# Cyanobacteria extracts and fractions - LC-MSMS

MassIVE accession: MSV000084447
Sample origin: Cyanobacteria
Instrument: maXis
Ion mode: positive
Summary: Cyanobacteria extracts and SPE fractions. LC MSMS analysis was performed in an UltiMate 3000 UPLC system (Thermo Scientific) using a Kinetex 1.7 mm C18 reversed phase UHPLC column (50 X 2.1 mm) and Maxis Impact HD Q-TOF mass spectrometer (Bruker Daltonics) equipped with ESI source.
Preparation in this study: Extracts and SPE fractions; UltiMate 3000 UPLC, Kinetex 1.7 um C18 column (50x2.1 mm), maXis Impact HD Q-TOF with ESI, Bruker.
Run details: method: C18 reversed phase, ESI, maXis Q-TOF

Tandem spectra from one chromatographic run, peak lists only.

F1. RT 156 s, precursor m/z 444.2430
mz = 95.052,120.073,280.138,336.242,337.245,350.260,354.255,355.257,366.252,368.271,369.273,382.249,386.283,406.253,408.265,409.268,410.276,412.264,414.277,428.293,444.240
Abund = 2,9,11,14,3,6,20,3,2,16,2,3,3,2,100,23,6,3,9,8,3

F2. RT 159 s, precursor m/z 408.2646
mz = 305.160,336.242,337.246,350.259,388.238,390.253,406.249,408.265
Abund = 2,6,2,2,5,4,88,100

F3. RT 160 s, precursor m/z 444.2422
mz = 280.139,281.140,390.255,406.249,407.253,408.265,409.268,410.269,444.238
Abund = 13,2,3,59,14,100,24,3,3

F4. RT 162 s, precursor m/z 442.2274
mz = 280.139,388.240,406.250,407.254,408.265,409.269,442.226
Abund = 10,2,100,19,38,5,5

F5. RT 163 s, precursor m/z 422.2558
mz = 102.060,120.073,226.126,240.145,318.231,334.227,335.233,336.242,348.245,350.260,352.238,353.240,354.255,355.261,366.254,368.270,370.208,390.232,392.230,404.244,406.252,420.231
Abund = 15,44,15,14,18,100,14,50,29,22,76,13,86,19,47,39,17,13,13,18,20,14

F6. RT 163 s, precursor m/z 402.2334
mz = 102.060,109.073,115.929,120.073,121.074,133.942,156.078,240.145,334.226,335.237,336.242,348.245,350.251,352.238,354.256,355.263,366.257,368.272,370.209,372.264,384.224,386.282
Abund = 15,13,32,41,14,32,15,24,71,14,59,26,12,13,100,12,28,36,15,22,25,36

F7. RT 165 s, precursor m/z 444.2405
mz = 120.074,280.141,336.242,348.246,350.258,352.241,366.257,368.271,382.254,384.267,386.282,396.265,406.249,407.255,408.265,409.266,410.254,412.269,414.277,426.274,442.225,444.236
Abund = 6,21,10,6,17,10,11,11,9,6,25,9,88,23,100,26,6,5,8,5,7,10

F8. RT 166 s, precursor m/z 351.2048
mz = 120.948,123.053,147.091,159.056,159.094,165.066,191.132,192.847,198.123,232.087,271.916,288.913,289.967,292.214,294.227,299.974,316.997,331.152,331.942,333.187,349.188,351.204
Abund = 7,6,8,6,6,6,6,5,6,6,7,6,6,7,16,5,8,8,6,8,27,100

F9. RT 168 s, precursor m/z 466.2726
mz = 198.130,298.189,299.192,320.172,366.254,380.196,382.250,383.256,384.266,385.270,386.276,404.231,406.249,407.252,408.265,464.259,466.272
Abund = 4,37,10,6,3,2,19,4,100,27,9,4,29,9,5,3,28

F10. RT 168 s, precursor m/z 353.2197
mz = 121.070,133.072,143.061,147.059,162.895,163.047,208.951,250.964,265.094,272.131,285.935,287.100,289.159,293.157,293.224,312.125,313.928,323.151,333.197,335.182,351.203,353.220
Abund = 5,3,3,3,3,3,3,4,4,3,3,3,3,4,6,3,3,3,3,5,36,100

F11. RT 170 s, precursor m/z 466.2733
mz = 144.076,198.129,298.188,299.192,320.172,336.166,366.256,382.252,383.256,384.266,385.270,386.277,388.239,404.234,406.249,407.253,408.262,426.276,427.284,464.254,466.273
Abund = 4,3,57,10,4,2,4,8,3,100,28,5,3,2,39,10,7,8,3,3,37

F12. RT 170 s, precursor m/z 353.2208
mz = 81.036,84.925,107.056,109.034,121.964,141.064,145.073,149.076,200.989,229.059,231.078,232.073,255.067,274.201,292.209,294.232,317.981,318.204,333.192,335.208,351.203,353.221
Abund = 2,2,4,3,2,2,2,2,2,2,2,2,2,4,2,5,2,2,2,4,25,100

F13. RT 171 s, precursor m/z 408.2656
mz = 307.176,348.245,350.189,376.238,388.239,390.255,406.249,408.265
Abund = 2,4,1,1,3,6,49,100

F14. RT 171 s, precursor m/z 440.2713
mz = 88.043,102.059,120.073,142.060,280.137,286.189,322.189,352.236,354.259,366.258,372.270,386.283,404.230,406.250,407.252,408.265,422.258,438.275
Abund = 3,3,10,3,4,2,16,3,3,2,3,4,3,100,14,5,3,3

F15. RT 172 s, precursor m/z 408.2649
mz = 305.161,307.175,336.242,388.238,390.253,391.256,406.249,408.265
Abund = 1,1,2,4,5,1,50,100

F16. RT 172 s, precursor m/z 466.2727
mz = 144.077,240.144,263.148,280.138,298.189,300.205,336.169,382.251,383.254,384.266,385.272,386.280,387.287,388.234,404.235,406.250,407.252,408.263,448.261,464.260,466.272
Abund = 13,3,3,7,9,2,2,24,3,100,25,15,4,4,4,29,10,8,3,5,39

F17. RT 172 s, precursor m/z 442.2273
mz = 120.073,280.138,322.187,323.190,334.229,348.246,366.254,378.222,384.264,388.239,390.251,406.249,407.255,408.265,409.270,442.227
Abund = 4,4,20,2,3,3,3,2,3,4,2,100,24,60,12,25

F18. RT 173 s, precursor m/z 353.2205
mz = 95.055,105.039,107.053,163.122,191.051,234.178,239.082,240.090,247.915,257.011,269.092,271.924,287.101,292.212,294.229,305.118,313.931,331.944,333.168,337.228,351.205,353.220
Abund = 5,6,4,4,4,5,5,4,7,4,13,5,7,7,15,10,4,6,7,5,72,100

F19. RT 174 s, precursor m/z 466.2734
mz = 144.074,280.133,296.177,298.191,348.245,362.192,366.257,378.185,380.204,382.251,383.256,384.266,385.269,386.285,404.234,406.248,407.253,408.263,412.237,424.235,464.254,466.272
Abund = 3,2,3,5,2,3,5,3,3,23,7,100,27,7,6,34,9,9,2,3,5,33

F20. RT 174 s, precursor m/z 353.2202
mz = 95.054,123.052,125.068,184.110,195.051,225.064,235.049,252.088,269.090,276.218,287.105,291.175,292.219,294.231,295.886,305.115,306.119,309.946,314.134,333.192,351.204,353.222
Abund = 5,5,5,7,5,5,6,11,15,5,13,6,5,12,5,17,5,5,5,8,80,100

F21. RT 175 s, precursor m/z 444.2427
mz = 280.138,390.253,406.250,407.253,408.265,409.268,410.271,442.228
Abund = 6,2,14,3,100,24,4,3

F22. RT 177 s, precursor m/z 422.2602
mz = 102.061,120.073,226.128,318.233,334.229,336.243,337.246,350.259,352.238,354.254,355.258,366.255,368.270,369.275,370.207,372.217,386.230,388.215,389.224,390.229,402.233,404.242
Abund = 8,41,13,13,9,38,10,18,9,100,24,10,48,9,12,9,8,14,8,11,18,10

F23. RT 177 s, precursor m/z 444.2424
mz = 280.138,305.159,366.255,388.239,390.252,406.249,407.252,408.265,409.269,410.272,412.263,442.228
Abund = 8,2,4,6,4,81,19,100,23,4,2,59

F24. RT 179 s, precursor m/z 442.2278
mz = 120.072,280.137,305.163,307.175,322.187,323.189,334.230,352.246,364.196,364.242,366.253,382.257,388.236,390.255,404.236,406.249,407.254,408.265,409.268,412.262,440.212,442.226
Abund = 5,9,2,2,11,2,3,3,3,3,5,2,7,2,2,100,23,85,14,5,2,53

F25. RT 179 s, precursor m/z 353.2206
mz = 107.054,109.070,123.087,133.073,147.094,162.894,170.085,222.131,245.094,269.127,283.068,289.240,294.227,313.925,317.188,333.188,350.270,351.204,351.259,353.219
Abund = 5,12,6,7,5,5,5,5,6,5,4,5,10,5,4,5,4,82,5,100

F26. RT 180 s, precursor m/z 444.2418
mz = 120.073,280.138,281.145,322.189,334.226,352.239,366.254,390.254,406.248,407.252,408.265,409.268,410.274,442.227,444.238
Abund = 3,19,3,16,2,3,3,2,20,4,100,21,2,7,4

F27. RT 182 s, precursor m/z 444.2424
mz = 120.073,280.138,322.186,352.238,366.257,390.251,406.250,408.266,409.269,410.271,412.263,442.226
Abund = 3,4,7,3,3,3,13,100,24,4,3,5

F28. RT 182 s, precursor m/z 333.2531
mz = 67.017,81.035,91.021,93.036,95.053,107.054,109.070,119.057,121.072,131.059,133.074,135.054,135.090,145.075,147.092,149.071,149.108,159.093,167.084,173.110,243.195,279.217
Abund = 21,72,28,50,60,48,42,28,100,40,27,20,81,39,40,58,23,26,43,21,31,38

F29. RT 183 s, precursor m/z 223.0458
mz = 73.011,91.025,149.019,150.999,164.963,169.012,178.941,189.000,190.980,191.980,192.977,194.974,196.956,198.973,207.013,208.013,208.993,209.993,210.992,214.963
Abund = 4,2,2,4,2,6,2,3,72,11,7,2,4,3,76,11,100,13,9,2

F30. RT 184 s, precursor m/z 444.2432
mz = 120.074,238.125,280.140,322.186,323.192,334.225,348.243,352.240,364.242,366.254,384.267,388.239,390.255,404.232,406.249,407.253,408.265,409.270,410.270,412.263,426.277,442.226
Abund = 3,4,10,13,3,2,3,4,3,9,4,4,4,2,100,24,84,21,3,4,3,13

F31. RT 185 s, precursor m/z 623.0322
mz = 289.931,331.943,351.950,393.963,413.971,415.966,455.983,457.980,475.989,477.985,540.004,541.006,558.016,623.032
Abund = 4,7,6,14,10,8,12,4,15,25,76,8,22,100

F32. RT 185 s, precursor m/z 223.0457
mz = 72.902,79.021,130.973,132.987,149.019,151.001,169.012,170.993,180.957,189.000,190.981,191.980,192.975,194.973,196.957,199.971,207.012,208.016,208.992,209.995,210.992,214.965
Abund = 3,2,2,3,2,6,7,3,4,4,71,10,6,5,3,2,89,16,100,14,7,6

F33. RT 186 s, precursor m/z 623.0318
mz = 289.931,331.943,351.950,353.945,373.956,393.963,413.970,415.966,455.982,457.978,475.990,477.985,540.004,541.005,558.016,623.032
Abund = 5,10,7,4,4,20,11,11,18,5,21,32,83,9,27,100

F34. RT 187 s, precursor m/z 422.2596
mz = 102.060,120.072,268.176,282.191,318.229,334.228,336.241,337.247,348.244,350.260,351.267,352.241,354.255,355.258,366.255,368.270,369.272,388.215,390.225,394.251,402.235,404.244
Abund = 12,44,31,14,16,14,53,15,16,30,11,26,100,16,49,52,18,14,20,13,12,23

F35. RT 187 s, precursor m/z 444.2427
mz = 120.072,266.122,322.186,334.227,352.237,364.238,366.256,376.201,377.202,384.266,388.238,394.252,404.233,405.236,406.249,407.253,408.265,409.268,412.266,426.278,441.216,442.222
Abund = 4,4,7,6,9,5,15,10,5,6,5,3,18,11,100,23,57,18,6,5,8,65

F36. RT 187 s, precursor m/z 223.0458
mz = 73.013,74.990,140.936,150.999,158.946,169.012,170.010,176.959,177.936,178.944,189.001,190.980,191.977,192.976,196.955,207.013,208.015,208.993,209.993,210.988,214.967,217.067
Abund = 4,3,3,4,3,4,3,4,3,3,7,63,7,4,6,82,16,100,16,13,3,3

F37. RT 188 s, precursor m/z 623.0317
mz = 125.964,269.922,289.930,290.914,331.943,351.951,353.946,373.955,393.964,395.960,413.970,415.966,455.982,457.977,475.989,477.986,478.979,540.004,541.006,558.015,559.018,623.031
Abund = 5,4,5,4,10,8,4,4,19,4,14,14,18,6,20,35,4,91,12,30,4,100

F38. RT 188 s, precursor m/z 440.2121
mz = 280.139,303.141,305.168,364.237,366.257,376.202,377.204,378.213,382.254,386.222,387.225,388.232,404.234,405.239,406.249,407.254,408.265,410.245,422.201,424.202,438.283,440.211
Abund = 2,2,2,2,2,35,6,1,4,4,2,2,65,16,71,11,2,2,2,2,2,100

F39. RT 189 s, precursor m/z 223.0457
mz = 73.010,81.033,91.023,93.005,121.037,132.986,150.998,158.067,158.949,169.011,176.959,188.963,190.979,191.982,192.979,207.013,208.013,208.993,209.991,210.990,214.973,217.038
Abund = 14,5,6,4,4,6,12,4,6,8,9,5,72,20,8,94,14,100,11,9,6,5

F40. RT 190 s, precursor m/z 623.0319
mz = 289.930,331.944,351.950,353.947,373.954,393.964,413.969,415.966,455.982,457.980,475.989,477.984,478.984,540.004,541.007,558.015,623.032
Abund = 4,10,8,4,4,17,12,11,13,5,19,34,4,82,9,27,100

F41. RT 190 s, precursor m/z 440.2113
mz = 146.059,238.126,253.096,271.109,289.120,322.188,339.126,364.238,366.250,376.202,377.203,382.254,386.225,388.241,404.233,405.235,406.248,407.252,408.266,424.216,438.277,440.212
Abund = 5,15,6,9,5,7,4,6,7,33,7,6,6,7,75,17,93,20,29,9,8,100

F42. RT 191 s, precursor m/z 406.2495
mz = 287.149,305.161,306.164,388.238,389.242,390.252,406.249
Abund = 1,3,1,6,1,1,100

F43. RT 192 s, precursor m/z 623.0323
mz = 289.930,331.943,351.950,353.946,393.963,413.969,415.965,455.982,457.978,475.988,477.986,540.003,541.007,558.015,623.031
Abund = 5,8,6,4,15,10,10,14,5,15,28,81,8,25,100

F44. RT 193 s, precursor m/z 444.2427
mz = 238.128,266.124,280.139,322.188,323.190,366.253,390.254,406.250,407.253,408.265,409.268,442.222
Abund = 3,3,3,26,5,10,3,38,9,100,23,5

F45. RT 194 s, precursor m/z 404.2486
mz = 120.073,130.975,146.055,238.123,250.167,264.185,294.154,305.162,307.172,318.235,336.242,337.244,350.184,350.262,366.255,368.268,372.221,374.221,386.239,388.237,389.244,390.254
Abund = 17,7,6,7,14,12,7,45,9,9,62,14,100,24,8,7,12,9,9,98,26,15

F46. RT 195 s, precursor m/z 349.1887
mz = 95.054,121.073,151.088,165.000,177.105,195.097,199.133,201.023,209.088,220.016,229.057,253.089,270.055,271.108,289.136,313.133,315.153,318.216,331.154,333.163,347.170,349.188
Abund = 10,10,4,5,4,6,5,5,4,4,5,4,4,5,4,6,8,4,5,7,20,100

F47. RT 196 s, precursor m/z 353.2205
mz = 72.993,81.034,95.056,119.055,133.074,135.087,138.979,165.066,204.915,245.928,257.091,271.106,272.189,274.916,289.125,294.229,309.127,331.945,333.189,335.203,351.203,353.220
Abund = 1,1,2,2,2,2,1,1,2,1,2,2,1,2,2,1,1,1,2,3,17,100

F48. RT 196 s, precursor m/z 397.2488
mz = 148.985,243.082,301.183,319.188,331.150,335.186,336.213,337.224,338.226,339.187,339.227,349.162,350.220,350.258,353.190,364.236,366.223,368.231,373.948,375.204,395.237,397.248
Abund = 2,1,1,1,2,1,1,54,11,1,2,2,5,1,4,2,1,2,1,1,5,100

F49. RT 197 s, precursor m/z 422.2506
mz = 88.043,120.074,146.055,156.078,268.175,318.228,321.156,334.230,336.244,350.261,352.239,354.255,359.204,366.257,368.273,372.214,384.220,386.238,388.229,404.233,420.264,422.244
Abund = 4,10,4,5,4,5,4,5,22,4,7,11,5,13,5,6,6,7,5,8,9,100

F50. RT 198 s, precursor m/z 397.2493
mz = 115.929,133.944,137.070,209.112,301.190,313.132,317.197,333.170,335.209,336.214,337.223,338.222,349.157,350.221,351.172,364.240,367.173,369.188,382.251,393.968,395.233,397.247
Abund = 4,10,6,4,5,5,8,6,100,28,58,7,4,18,15,9,5,7,5,5,94,80

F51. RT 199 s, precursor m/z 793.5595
mz = 406.249,407.251,408.265,409.268,410.273
Abund = 37,12,100,22,7

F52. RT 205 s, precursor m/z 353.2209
mz = 105.039,117.038,121.073,133.074,151.087,159.094,227.085,237.068,241.058,275.081,277.202,279.111,293.135,294.229,315.156,316.149,333.160,335.210,337.222,351.204,351.263,353.219
Abund = 4,6,4,5,3,3,3,4,3,3,4,3,3,5,4,3,10,14,5,33,4,100

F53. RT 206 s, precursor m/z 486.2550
mz = 240.143,368.271,369.274,370.276,390.252,404.251,406.248,450.276,451.282
Abund = 7,100,23,3,5,5,2,18,6

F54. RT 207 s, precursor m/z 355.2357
mz = 67.019,81.035,105.040,107.054,109.070,119.057,130.974,135.055,149.072,160.900,163.088,231.165,249.085,261.093,275.117,294.225,335.180,335.206,339.181,352.223,353.219,355.237
Abund = 6,9,9,13,7,5,5,6,5,5,4,5,5,7,5,5,11,11,5,4,100,76

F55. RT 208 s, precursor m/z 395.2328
mz = 95.051,127.086,136.092,148.990,183.013,279.115,309.162,313.136,315.150,317.205,331.144,333.166,334.159,335.210,336.212,337.222,349.159,351.173,357.188,369.184,393.223,395.234
Abund = 2,2,2,2,2,3,5,3,3,2,8,8,3,79,16,13,4,8,2,2,5,100

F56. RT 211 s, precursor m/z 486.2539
mz = 240.144,350.256,366.255,367.259,368.271,369.274,370.276,388.237,390.253,391.253,402.229,404.247,448.262,450.278,451.281,486.251
Abund = 8,2,28,6,100,25,4,2,7,2,2,10,3,13,4,3

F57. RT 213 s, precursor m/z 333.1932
mz = 79.020,82.039,93.037,95.053,105.041,107.055,119.055,121.072,124.060,133.076,135.089,137.069,149.106,153.067,221.055,255.116,273.124,292.888,315.185,317.199,331.151,333.194
Abund = 7,8,14,12,17,15,15,13,11,12,15,9,11,8,8,8,15,6,9,6,11,100

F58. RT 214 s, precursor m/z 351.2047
mz = 93.037,105.039,133.076,147.089,223.076,231.076,241.073,243.926,252.084,255.114,259.089,293.126,307.158,309.120,311.148,313.157,317.167,333.164,335.180,335.209,349.185,351.204
Abund = 5,4,4,3,16,3,2,2,3,4,2,3,2,3,3,3,12,9,12,6,10,100

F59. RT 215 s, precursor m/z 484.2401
mz = 240.144,241.143,262.126,322.152,350.263,366.255,367.259,368.272,369.277,388.240,389.241,390.253,402.230,403.239,404.248,428.298,448.264,450.276,484.239
Abund = 10,2,2,4,3,100,18,50,7,8,2,8,10,4,10,2,7,11,3

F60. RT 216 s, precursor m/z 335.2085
mz = 91.023,95.051,97.035,98.942,109.070,121.073,122.076,123.053,131.057,135.090,147.093,149.071,149.108,208.114,213.058,224.919,243.193,253.097,289.119,315.181,333.192,335.209
Abund = 5,5,5,5,7,4,4,5,4,5,6,5,5,7,4,5,5,8,8,4,43,100
